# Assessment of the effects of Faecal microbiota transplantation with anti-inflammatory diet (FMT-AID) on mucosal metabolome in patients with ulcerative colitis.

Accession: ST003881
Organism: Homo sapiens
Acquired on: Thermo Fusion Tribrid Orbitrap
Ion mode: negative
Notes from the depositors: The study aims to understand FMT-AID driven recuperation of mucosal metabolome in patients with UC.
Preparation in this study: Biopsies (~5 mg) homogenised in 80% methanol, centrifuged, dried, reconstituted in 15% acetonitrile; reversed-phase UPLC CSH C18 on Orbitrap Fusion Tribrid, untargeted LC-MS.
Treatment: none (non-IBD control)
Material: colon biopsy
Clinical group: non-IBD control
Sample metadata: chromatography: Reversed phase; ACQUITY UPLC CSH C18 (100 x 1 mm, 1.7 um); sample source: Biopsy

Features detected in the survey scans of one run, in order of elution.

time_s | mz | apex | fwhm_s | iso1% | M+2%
54 | 519.0527 | 2.6e4 | 11 | - | -
54 | 152.0023 | 2.5e4 | 32 | - | -
54 | 268.9162 | 2.2e4 | 18 | - | -
54 | 443.8120 | 2.1e4 | 9 | - | -
54 | 333.8954 | 2.1e4 | 18 | - | -
54 | 158.9253 | 2.0e4 | 9 | - | -
54 | 248.9784 | 1.8e4 | 34 | - | -
54 | 574.9358 | 1.8e4 | 9 | - | -
54 | 386.9267 | 1.8e4 | 7 | - | -
54 | 429.0207 | 1.7e4 | 16 | - | -
54 | 310.9788 | 1.7e4 | 21 | - | -
54 | 541.7895 | 1.6e4 | 7 | - | -
54 | 136.8929 | 1.6e4 | 23 | - | -
54 | 474.9343 | 1.6e4 | 9 | - | -
54 | 489.0422 | 1.4e4 | 7 | - | -
54 | 602.0301 | 1.4e4 | 7 | - | -
54 | 408.9557 | 1.3e4 | 7 | - | -
54 | 236.0236 | 1.1e4 | 7 | - | -
56 | 454.9766 | 9.9e4 | 12 | - | -
56 | 282.9992 | 9.7e4 | 30 | - | -
56 | 304.0342 | 9.5e4 | 11 | - | -
56 | 160.9410 | 8.8e4 | 19 | - | -
56 | 381.8119 | 7.9e4 | 11 | - | -
56 | 198.9179 | 7.2e4 | 14 | - | -
56 | 319.8116 | 6.5e4 | 11 | - | -
56 | 364.9448 | 5.9e4 | 11 | - | -
56 | 252.9886 | 5.2e4 | 23 | - | -
56 | 126.9801 | 5.1e4 | 32 | - | -
56 | 231.8634 | 4.6e4 | 12 | - | -
56 | 174.8396 | 4.3e4 | 16 | - | -
56 | 321.8086 | 4.2e4 | 12 | - | -
56 | 306.9394 | 3.8e4 | 12 | - | -
56 | 172.8425 | 3.8e4 | 11 | - | -
56 | 268.8704 | 3.8e4 | 11 | - | -
56 | 209.8085 | 3.5e4 | 9 | - | -
56 | 159.9652 | 3.5e4 | 42 | - | -
56 | 336.8877 | 3.4e4 | 21 | - | -
56 | 476.9586 | 3.3e4 | 12 | - | -
56 | 298.9107 | 3.3e4 | 11 | - | -
56 | 326.0650 | 3.1e4 | 12 | - | -
56 | 283.8349 | 2.9e4 | 11 | - | -
56 | 200.9335 | 2.7e4 | 39 | - | -
56 | 383.8089 | 2.7e4 | 7 | - | -
56 | 231.0277 | 2.6e4 | 16 | - | -
56 | 356.9897 | 2.6e4 | 14 | - | -
56 | 167.8367 | 2.5e4 | 18 | - | -
56 | 396.8878 | 2.4e4 | 16 | - | -
56 | 250.9728 | 2.4e4 | 21 | - | -
56 | 194.9007 | 2.4e4 | 16 | - | -
56 | 207.0147 | 2.1e4 | 21 | - | -
56 | 118.9483 | 2.1e4 | 21 | - | -
56 | 303.8167 | 2.0e4 | 7 | - | -
56 | 422.9626 | 1.9e4 | 89 | - | -
56 | 358.9480 | 1.9e4 | 19 | - | -
56 | 210.9106 | 1.8e4 | 16 | - | -
56 | 254.9025 | 1.7e4 | 7 | - | -
56 | 284.8428 | 1.6e4 | 16 | - | -
56 | 156.9907 | 1.5e4 | 23 | - | -
56 | 162.9566 | 1.4e4 | 11 | - | -
56 | 351.0273 | 1.3e4 | 9 | - | -
56 | 80.9665 | 1.2e4 | 21 | - | -
58 | 297.0148 | 7.2e4 | 35 | - | -
58 | 261.8054 | 6.8e4 | 14 | - | -
58 | 144.9234 | 6.8e4 | 16 | - | -
58 | 223.8316 | 5.6e4 | 41 | - | -
58 | 116.9513 | 5.4e4 | 23 | - | -
58 | 132.9001 | 4.7e4 | 12 | - | -
58 | 190.9518 | 4.1e4 | 21 | - | -
58 | 137.8918 | 3.6e4 | 21 | - | -
58 | 207.8115 | 3.4e4 | 9 | - | -
58 | 271.8270 | 2.9e4 | 25 | - | -
58 | 154.9751 | 2.9e4 | 101 | - | -
58 | 314.8963 | 2.2e4 | 7 | - | -
58 | 211.8056 | 2.0e4 | 9 | - | -
58 | 146.9619 | 2.0e4 | 25 | - | -
58 | 763.1929 | 1.9e4 | 11 | - | -
58 | 328.9213 | 1.7e4 | 21 | - | -
58 | 233.8604 | 1.4e4 | 7 | - | -
58 | 192.9674 | 1.1e4 | 21 | - | -
59 | 393.0443 | 9.8e4 | 5 | - | -
59 | 190.9730 | 7.0e4 | 27 | - | -
59 | 221.9025 | 6.7e4 | 14 | - | -
59 | 133.0167 | 6.1e4 | 7 | - | -
59 | 289.0180 | 5.5e4 | 7 | - | -
59 | 232.9396 | 5.2e4 | 7 | - | -
59 | 303.0125 | 5.2e4 | 16 | - | -
59 | 133.0304 | 4.4e4 | 9 | - | -
59 | 363.0338 | 3.0e4 | 7 | - | -
59 | 223.8996 | 2.3e4 | 12 | - | -
59 | 192.9701 | 2.0e4 | 28 | - | -
61 | 259.8763 | 8.8e4 | 12 | - | -
61 | 71.0137 | 7.5e4 | 11 | - | -
61 | 133.0172 | 7.4e4 | 9 | - | -
61 | 244.0229 | 5.6e4 | 5 | - | -
61 | 132.9972 | 5.0e4 | 7 | - | -
61 | 517.9988 | 4.9e4 | 12 | - | -
61 | 211.0014 | 4.4e4 | 12 | - | -
61 | 295.8530 | 4.0e4 | 12 | - | -
61 | 133.0180 | 2.6e4 | 11 | - | -
61 | 321.0234 | 1.9e4 | 14 | - | -
63 | 148.0437 | 6.4e4 | 5 | - | -
63 | 133.0313 | 5.8e4 | 11 | - | -
63 | 152.0231 | 4.8e4 | 5 | - | -
63 | 211.0492 | 4.8e4 | 5 | - | -
63 | 132.9965 | 3.9e4 | 12 | - | -
63 | 293.8561 | 3.8e4 | 14 | - | -
63 | 116.0716 | 3.7e4 | 7 | - | -
63 | 91.0130 | 3.2e4 | 21 | - | -
63 | 125.0010 | 2.9e4 | 21 | - | -
63 | 137.0355 | 1.8e4 | 11 | - | -
63 | 80.9827 | 1.2e4 | 19 | - | -
65 | 355.0551 | 7.4e4 | 9 | - | -
65 | 453.1002 | 5.6e4 | 7 | - | -
65 | 360.9984 | 5.0e4 | 9 | - | -
65 | 435.0897 | 4.7e4 | 9 | - | -
65 | 439.0165 | 4.5e4 | 7 | - | -
65 | 429.0920 | 3.5e4 | 9 | - | -
65 | 503.0925 | 3.3e4 | 9 | - | -
65 | 413.0605 | 3.3e4 | 7 | - | -
65 | 399.0814 | 2.5e4 | 7 | - | -
65 | 443.1076 | 2.2e4 | 9 | - | -
65 | 280.0365 | 2.1e4 | 9 | - | -
65 | 124.9913 | 1.3e4 | 16 | - | -
67 | 243.8134 | 9.8e4 | 28 | - | -
67 | 241.8163 | 8.9e4 | 30 | - | -
67 | 245.8104 | 3.4e4 | 30 | - | -
67 | 273.8241 | 2.6e4 | 28 | - | -
67 | 398.9980 | 2.1e4 | 7 | - | -
67 | 156.8658 | 1.3e4 | 30 | - | -
68 | 152.9958 | 8.0e4 | 42 | - | -
68 | 316.9812 | 3.7e4 | 44 | - | -
68 | 206.8700 | 2.4e4 | 27 | - | -
68 | 208.8670 | 1.7e4 | 35 | - | -
68 | 164.8394 | 1.5e4 | 23 | - | -
68 | 78.9187 | 1.3e4 | 30 | - | -
68 | 176.8367 | 8.2e3 | 21 | - | -
68 | 279.0045 | 8.1e3 | 14 | - | -
70 | 186.0255 | 2.7e4 | 44 | - | -
70 | 168.9439 | 2.0e4 | 20 | - | -
70 | 114.0243 | 1.9e4 | 23 | - | -
70 | 179.8420 | 1.6e4 | 12 | - | -
70 | 235.8502 | 8.9e3 | 12 | - | -
70 | 214.8910 | 8.2e3 | 11 | - | -
72 | 115.0207 | 7.8e4 | 27 | - | -
72 | 161.0263 | 4.2e4 | 25 | - | -
72 | 230.9443 | 1.7e4 | 34 | - | -
72 | 136.9176 | 1.7e4 | 46 | - | -
72 | 242.9809 | 1.2e4 | 27 | - | -
72 | 318.9784 | 1.2e4 | 30 | - | -
72 | 160.0299 | 1.1e4 | 14 | - | -
74 | 138.9332 | 2.6e4 | 27 | - | -
74 | 162.8423 | 1.6e4 | 32 | - | -
74 | 80.9167 | 1.1e4 | 41 | - | -
74 | 304.9811 | 1.1e4 | 25 | - | -
74 | 243.7554 | 9.3e3 | 14 | - | -
75 | 199.8104 | 1.7e4 | 43 | - | -
75 | 195.8180 | 1.5e4 | 32 | - | -
75 | 161.9136 | 1.4e4 | 14 | - | -
75 | 256.9965 | 1.2e4 | 28 | - | -
75 | 254.9809 | 9.8e3 | 18 | - | -
77 | 197.8036 | 3.5e4 | 16 | - | -
77 | 157.8629 | 3.3e4 | 57 | - | -
77 | 195.8070 | 2.6e4 | 14 | - | -
77 | 225.9152 | 1.5e4 | 14 | - | -
77 | 366.0577 | 1.5e4 | 9 | - | -
77 | 241.7580 | 1.3e4 | 20 | - | -
77 | 260.9252 | 1.2e4 | 25 | - | -
77 | 262.7645 | 1.0e4 | 12 | - | -
77 | 144.0302 | 9.5e3 | 12 | - | -
77 | 156.9673 | 7.2e3 | 11 | - | -
77 | 239.7606 | 6.5e3 | 11 | - | -
77 | 195.8198 | 6.2e3 | 7 | - | -
79 | 223.9181 | 5.1e4 | 27 | - | -
79 | 208.9536 | 4.7e4 | 28 | - | -
79 | 148.9800 | 4.1e4 | 27 | - | -
79 | 441.6814 | 3.9e4 | 18 | - | -
79 | 197.8395 | 2.5e4 | 28 | - | -
79 | 275.8896 | 2.4e4 | 34 | - | -
79 | 195.8421 | 2.0e4 | 28 | - | -
79 | 179.8420 | 1.9e4 | 11 | - | -
79 | 214.8841 | 1.6e4 | 27 | - | -
79 | 210.9507 | 1.3e4 | 28 | - | -
79 | 199.8366 | 1.2e4 | 35 | - | -
79 | 469.7127 | 1.1e4 | 14 | - | -
79 | 216.8897 | 9.9e3 | 9 | - | -
79 | 467.7159 | 9.8e3 | 16 | - | -
79 | 297.7335 | 8.6e3 | 14 | - | -
79 | 187.0264 | 7.8e3 | 11 | - | -
79 | 277.8868 | 7.4e3 | 20 | - | -
81 | 197.7783 | 1.9e4 | 25 | - | -
81 | 300.0258 | 1.5e4 | 20 | - | -
81 | 199.7995 | 1.5e4 | 30 | - | -
81 | 195.7813 | 1.5e4 | 18 | - | -
81 | 318.9967 | 1.3e4 | 23 | - | -
81 | 202.8025 | 1.2e4 | 28 | - | -
81 | 178.9942 | 9.0e3 | 11 | - | -
82 | 439.6845 | 3.3e4 | 18 | - | -
82 | 195.8060 | 2.7e4 | 27 | - | -
82 | 212.8870 | 2.3e4 | 37 | - | -
82 | 437.6877 | 1.4e4 | 16 | - | -
82 | 316.7074 | 1.3e4 | 18 | - | -
82 | 94.9902 | 1.0e4 | 25 | - | -
82 | 276.8844 | 9.0e3 | 21 | - | -
82 | 260.7675 | 8.2e3 | 14 | - | -
82 | 130.9441 | 7.1e3 | 34 | - | -
84 | 216.8988 | 3.5e4 | 51 | - | -
84 | 443.6785 | 2.2e4 | 16 | - | -
84 | 218.8960 | 1.2e4 | 25 | - | -
84 | 172.9857 | 1.0e4 | 21 | - | -
84 | 198.8882 | 1.0e4 | 27 | - | -
84 | 330.8706 | 1.0e4 | 9 | - | -
84 | 296.9784 | 9.3e3 | 12 | - | -
84 | 403.7936 | 6.9e3 | 9 | - | -
86 | 216.9191 | 3.1e4 | 34 | - | -
86 | 274.8874 | 2.9e4 | 34 | - | -
86 | 233.8604 | 1.8e4 | 27 | - | -
86 | 232.8588 | 1.2e4 | 23 | - | -
86 | 222.9158 | 1.1e4 | 28 | - | -
86 | 316.8540 | 1.0e4 | 25 | - | -
86 | 341.7935 | 9.9e3 | 21 | - | -
86 | 236.8876 | 8.3e3 | 16 | - | -
88 | 241.8922 | 5.3e4 | 21 | - | -
88 | 199.0013 | 4.1e4 | 53 | - | -
88 | 222.8299 | 3.0e4 | 28 | - | -
88 | 224.8270 | 3.0e4 | 23 | - | -
88 | 181.9473 | 2.7e4 | 28 | - | -
88 | 421.0057 | 1.6e4 | 23 | - | -
88 | 314.8965 | 1.4e4 | 25 | - | -
88 | 283.8350 | 1.3e4 | 25 | - | -
88 | 281.8458 | 1.1e4 | 27 | - | -
88 | 226.8241 | 1.1e4 | 18 | - | -
88 | 284.9163 | 8.0e3 | 9 | - | -
88 | 205.0355 | 6.5e3 | 14 | - | -
90 | 208.9833 | 7.8e4 | 21 | - | -
90 | 270.9540 | 2.1e4 | 23 | - | -
90 | 179.8419 | 2.1e4 | 7 | - | -
90 | 613.1407 | 1.3e4 | 20 | - | -
90 | 337.8899 | 1.0e4 | 11 | - | -
90 | 368.9996 | 7.5e3 | 11 | - | -
91 | 218.9824 | 6.9e4 | 12 | - | -
91 | 233.9470 | 5.6e4 | 21 | - | -
91 | 217.8834 | 4.3e4 | 11 | - | -
91 | 127.8701 | 4.3e4 | 59 | - | -
91 | 420.0217 | 4.1e4 | 16 | - | -
91 | 201.0381 | 3.7e4 | 9 | - | -
91 | 91.0133 | 3.0e4 | 28 | - | -
91 | 239.9129 | 2.8e4 | 20 | - | -
91 | 211.8940 | 2.4e4 | 11 | - | -
91 | 231.9677 | 1.9e4 | 25 | - | -
91 | 159.8600 | 1.7e4 | 55 | - | -
91 | 169.8994 | 1.6e4 | 32 | - | -
91 | 208.9739 | 1.4e4 | 23 | - | -
91 | 444.0330 | 1.2e4 | 12 | - | -
91 | 283.9295 | 9.9e3 | 7 | - | -
91 | 276.9411 | 8.6e3 | 18 | - | -
93 | 226.9276 | 3.6e4 | 23 | - | -
93 | 249.8661 | 2.3e4 | 9 | - | -
93 | 166.9751 | 1.9e4 | 60 | - | -
93 | 286.9703 | 1.9e4 | 21 | - | -
93 | 327.0101 | 1.9e4 | 16 | - | -
93 | 208.9170 | 1.4e4 | 30 | - | -
93 | 380.0035 | 1.2e4 | 18 | - | -
93 | 291.8746 | 1.2e4 | 18 | - | -
93 | 579.0276 | 8.5e3 | 27 | - | -
95 | 91.0017 | 3.1e4 | 20 | - | -
95 | 126.9049 | 1.8e4 | 34 | - | -
95 | 189.8706 | 1.2e4 | 27 | - | -
95 | 390.0322 | 1.1e4 | 11 | - | -
95 | 238.9131 | 9.2e3 | 12 | - | -
95 | 252.9164 | 7.8e3 | 11 | - | -
95 | 187.8610 | 7.4e3 | 9 | - | -
95 | 129.8672 | 7.2e3 | 21 | - | -
95 | 248.9096 | 6.7e3 | 11 | - | -
97 | 159.9391 | 2.3e4 | 14 | - | -
97 | 232.9447 | 1.4e4 | 20 | - | -
97 | 267.0254 | 1.1e4 | 9 | - | -
97 | 262.8562 | 1.1e4 | 7 | - | -
97 | 236.9783 | 1.0e4 | 7 | - | -
97 | 208.9326 | 9.3e3 | 156 | - | -
97 | 161.9356 | 8.5e3 | 11 | - | -
97 | 170.8332 | 8.3e3 | 16 | - | -
97 | 253.0096 | 7.9e3 | 14 | - | -
98 | 231.8808 | 4.1e4 | 28 | - | -
98 | 299.8292 | 3.6e4 | 12 | 25 | 89
98 | 229.8821 | 2.7e4 | 30 | - | -
98 | 148.9621 | 1.7e4 | 14 | - | -
98 | 228.8858 | 1.4e4 | 16 | - | -
98 | 140.9938 | 1.4e4 | 12 | - | -
98 | 205.9327 | 1.2e4 | 11 | - | -
98 | 267.8559 | 1.1e4 | 25 | - | -
98 | 296.9995 | 1.0e4 | 9 | - | -
98 | 182.9001 | 7.3e3 | 21 | - | -
100 | 185.8751 | 8.7e4 | 28 | 17 | 46
100 | 275.8799 | 3.1e4 | 37 | - | -
100 | 256.8221 | 3.0e4 | 30 | - | -
100 | 258.8192 | 3.0e4 | 30 | - | -
100 | 233.8778 | 2.9e4 | 27 | - | -
100 | 184.8787 | 2.3e4 | 27 | - | -
100 | 272.0002 | 2.2e4 | 80 | - | -
100 | 199.8996 | 2.1e4 | 32 | - | -
100 | 217.0831 | 2.0e4 | 18 | - | -
100 | 219.8627 | 1.9e4 | 28 | - | -
100 | 227.8430 | 1.5e4 | 27 | - | -
100 | 178.9727 | 1.3e4 | 21 | - | -
100 | 325.8623 | 1.2e4 | 32 | - | -
100 | 265.8587 | 1.0e4 | 21 | - | -
100 | 298.8330 | 9.4e3 | 9 | - | -
100 | 243.8618 | 9.2e3 | 7 | - | -
102 | 294.0292 | 5.8e4 | 28 | - | -
102 | 219.8565 | 3.2e4 | 28 | - | -
102 | 277.7701 | 1.6e4 | 43 | - | -
102 | 121.9439 | 1.3e4 | 51 | - | -
102 | 195.9039 | 1.2e4 | 27 | - | -
102 | 230.8842 | 1.1e4 | 21 | - | -
102 | 136.8944 | 1.1e4 | 30 | - | -
102 | 266.9466 | 9.1e3 | 7 | - | -
102 | 404.0147 | 8.0e3 | 21 | - | -
102 | 170.9411 | 7.4e3 | 12 | - | -
102 | 137.0355 | 6.8e3 | 27 | - | -
102 | 136.9097 | 6.4e3 | 14 | - | -
104 | 161.8498 | 4.8e4 | 23 | - | -
104 | 227.8944 | 3.7e4 | 36 | - | -
104 | 179.8421 | 3.3e4 | 27 | - | -
104 | 174.8871 | 2.6e4 | 37 | - | -
104 | 232.9148 | 2.5e4 | 34 | - | -
104 | 311.0379 | 2.3e4 | 30 | - | -
104 | 243.7906 | 8.5e3 | 11 | - | -
104 | 232.8814 | 8.2e3 | 20 | - | -
104 | 136.9323 | 8.0e3 | 20 | - | -
104 | 158.8466 | 7.7e3 | 27 | - | -
104 | 234.9118 | 7.7e3 | 21 | - | -
104 | 218.8601 | 7.1e3 | 18 | - | -
106 | 125.8731 | 6.3e4 | 59 | - | -
106 | 154.8984 | 6.2e4 | 21 | - | -
106 | 197.9024 | 5.9e4 | 43 | - | -
106 | 166.9243 | 5.8e4 | 32 | - | -
106 | 203.8444 | 3.7e4 | 28 | - | -
106 | 441.6815 | 2.8e4 | 9 | - | -
106 | 439.6845 | 2.6e4 | 9 | - | -
106 | 91.0128 | 2.5e4 | 11 | - | -
106 | 197.8031 | 2.5e4 | 28 | - | -
106 | 275.0175 | 2.4e4 | 87 | - | -
106 | 187.8738 | 2.2e4 | 30 | - | -
106 | 189.8707 | 2.1e4 | 12 | - | -
106 | 211.8309 | 2.0e4 | 46 | - | -
106 | 443.6784 | 2.0e4 | 9 | - | -
106 | 165.8439 | 1.5e4 | 27 | - | -
106 | 279.7673 | 1.5e4 | 44 | - | -
106 | 222.8860 | 1.4e4 | 23 | - | -
106 | 188.9076 | 1.2e4 | 34 | - | -
106 | 231.8714 | 1.2e4 | 34 | - | -
106 | 181.8391 | 1.1e4 | 11 | - | -
106 | 277.8770 | 1.1e4 | 34 | - | -
106 | 181.9175 | 1.0e4 | 30 | - | -
106 | 201.8706 | 8.4e3 | 12 | - | -
106 | 199.7737 | 7.8e3 | 11 | - | -
106 | 344.0756 | 6.6e3 | 14 | - | -
107 | 94.9249 | 7.9e4 | 23 | - | -
107 | 163.8469 | 4.9e4 | 27 | - | -
107 | 104.9537 | 4.4e4 | 37 | - | -
107 | 177.8448 | 4.4e4 | 30 | - | -
107 | 156.8955 | 4.2e4 | 20 | - | -
107 | 119.9469 | 3.4e4 | 50 | - | -
107 | 154.9187 | 2.8e4 | 27 | - | -
107 | 197.8037 | 1.7e4 | 11 | - | -
107 | 206.8402 | 1.6e4 | 27 | - | -
107 | 150.8866 | 1.2e4 | 14 | - | -
107 | 241.7935 | 1.2e4 | 39 | - | -
107 | 224.8830 | 1.0e4 | 16 | - | -
107 | 380.9875 | 9.5e3 | 12 | - | -
107 | 158.8930 | 8.7e3 | 140 | - | -
107 | 426.9642 | 7.2e3 | 18 | - | -
109 | 171.0079 | 7.6e4 | 11 | - | -
109 | 135.9019 | 3.1e4 | 55 | - | -
109 | 173.0049 | 2.5e4 | 11 | - | -
109 | 197.8135 | 2.5e4 | 11 | - | -
109 | 91.0135 | 2.3e4 | 11 | - | -
109 | 288.9225 | 2.2e4 | 11 | - | -
109 | 192.9900 | 2.0e4 | 12 | - | -
109 | 250.9487 | 2.0e4 | 11 | - | -
109 | 195.8165 | 2.0e4 | 11 | - | -
109 | 136.0282 | 1.8e4 | 11 | - | -
109 | 181.0367 | 1.5e4 | 18 | - | -
109 | 252.9458 | 1.4e4 | 9 | - | -
109 | 96.9220 | 1.4e4 | 14 | - | -
109 | 152.8836 | 1.2e4 | 16 | - | -
109 | 197.8405 | 1.1e4 | 12 | - | -
109 | 181.8374 | 1.1e4 | 48 | - | -
109 | 238.0254 | 1.0e4 | 23 | - | -
109 | 92.0252 | 1.0e4 | 9 | - | -
109 | 272.0073 | 1.0e4 | 18 | - | -
109 | 172.8678 | 9.8e3 | 16 | - | -
109 | 156.9158 | 9.2e3 | 18 | - | -
109 | 176.8841 | 8.9e3 | 25 | - | -
109 | 130.0590 | 7.9e3 | 32 | - | -
111 | 222.8114 | 5.7e4 | 23 | - | -
111 | 203.0188 | 2.2e4 | 21 | - | -
111 | 286.9254 | 2.0e4 | 11 | - | -
111 | 170.8708 | 1.3e4 | 36 | - | -
111 | 199.8735 | 1.3e4 | 20 | - | -
